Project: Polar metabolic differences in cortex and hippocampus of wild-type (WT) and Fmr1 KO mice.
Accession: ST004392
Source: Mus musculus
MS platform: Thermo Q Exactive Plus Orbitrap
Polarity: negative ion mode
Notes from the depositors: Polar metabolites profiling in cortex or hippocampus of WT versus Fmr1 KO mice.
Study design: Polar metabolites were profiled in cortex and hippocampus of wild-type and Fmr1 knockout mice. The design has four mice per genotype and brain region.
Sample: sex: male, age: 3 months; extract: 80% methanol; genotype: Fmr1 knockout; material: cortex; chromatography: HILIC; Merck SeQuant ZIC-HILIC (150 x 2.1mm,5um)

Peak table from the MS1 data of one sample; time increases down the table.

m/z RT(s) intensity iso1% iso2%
418.098 353 1.2e5 19 -
455.154 353 7.1e4 26 -
352.051 353 6.2e4 - -
236.005 353 4.5e4 - -
89.026 354 1.1e5 - -
159.102 354 4.3e4 - -
74.989 354 3.1e4 - -
414.127 354 4.4e4 30 -
253.050 355 2.6e5 8 6
208.028 355 1.4e5 - -
445.115 355 1.2e5 20 -
206.163 355 4.3e4 - -
130.050 355 4.1e4 - -
406.903 355 3.8e4 - -
302.052 356 9.8e4 - -
142.998 357 2.8e5 - -
131.035 357 1.2e5 - -
302.001 357 8.7e4 - -
78.958 357 8.7e4 - -
116.049 357 8.0e4 - -
254.015 357 1.6e5 - -
453.103 357 1.3e5 19 -
449.025 357 1.1e5 20 -
493.146 357 7.3e4 31 -
320.062 358 1.2e5 - -
89.027 358 6.7e4 - -
169.061 358 6.1e4 - -
477.136 358 4.2e4 24 -
93.016 358 3.8e4 - -
112.039 358 3.6e4 - -
527.002 358 3.6e4 32 -
135.044 358 3.4e4 - -
96.008 358 3.4e4 - -
181.061 358 3.2e4 - -
249.055 358 4.4e4 - -
475.085 358 4.3e4 - -
145.061 360 8.5e4 - -
467.098 360 6.0e4 - -
192.033 360 5.5e4 - -
159.077 360 4.6e4 - -
143.045 361 3.2e5 - -
351.050 361 1.1e5 - -
175.024 361 1.0e5 - -
96.976 361 7.8e4 - -
125.071 361 6.3e4 - -
264.088 361 4.4e4 10 -
99.055 361 4.0e4 - -
336.057 361 4.0e4 - -
155.082 362 2.1e5 - -
157.051 362 1.5e5 - -
116.034 362 1.4e5 - -
131.035 362 1.3e5 - -
147.067 362 1.2e5 - -
127.050 362 1.1e5 - -
225.064 362 1.0e5 22 -
107.024 362 8.2e4 - -
187.062 362 6.0e4 - -
350.999 362 5.9e4 - -
137.071 362 5.2e4 - -
268.060 362 5.2e4 8 -
94.029 362 3.9e4 - -
379.100 362 3.6e4 - -
133.040 362 3.5e4 - -
144.029 364 1.8e5 - -
194.905 364 3.8e4 - -
143.082 364 3.5e4 - -
79.956 365 1.6e5 - -
78.958 365 1.2e5 - -
203.067 365 1.1e5 - -
338.073 365 1.1e5 - -
209.054 365 3.5e4 - -
255.100 365 3.2e4 - -
199.015 367 1.2e5 - -
84.044 367 4.0e4 - -
186.114 367 3.5e4 - -
89.014 367 3.5e4 - -
223.008 367 3.2e4 - -
131.035 368 1.8e5 - -
130.040 368 1.6e5 - -
133.051 368 1.2e5 - -
126.019 368 1.2e5 - -
230.103 368 1.2e5 17 -
136.039 368 7.9e4 - -
187.062 368 6.4e4 - -
183.067 368 6.4e4 - -
198.078 368 5.8e4 - -
201.077 368 5.5e4 - -
125.035 368 5.1e4 - -
239.105 368 3.2e4 - -
89.021 370 6.9e4 - -
152.046 370 4.6e4 - -
104.034 370 4.0e4 - -
123.901 370 3.6e4 - -
220.997 370 3.4e4 - -
74.023 371 1.8e5 - -
148.062 371 8.0e4 - -
358.988 371 4.5e4 - -
126.055 371 3.3e4 - -
78.958 373 1.4e5 - -
110.035 373 1.2e5 - -
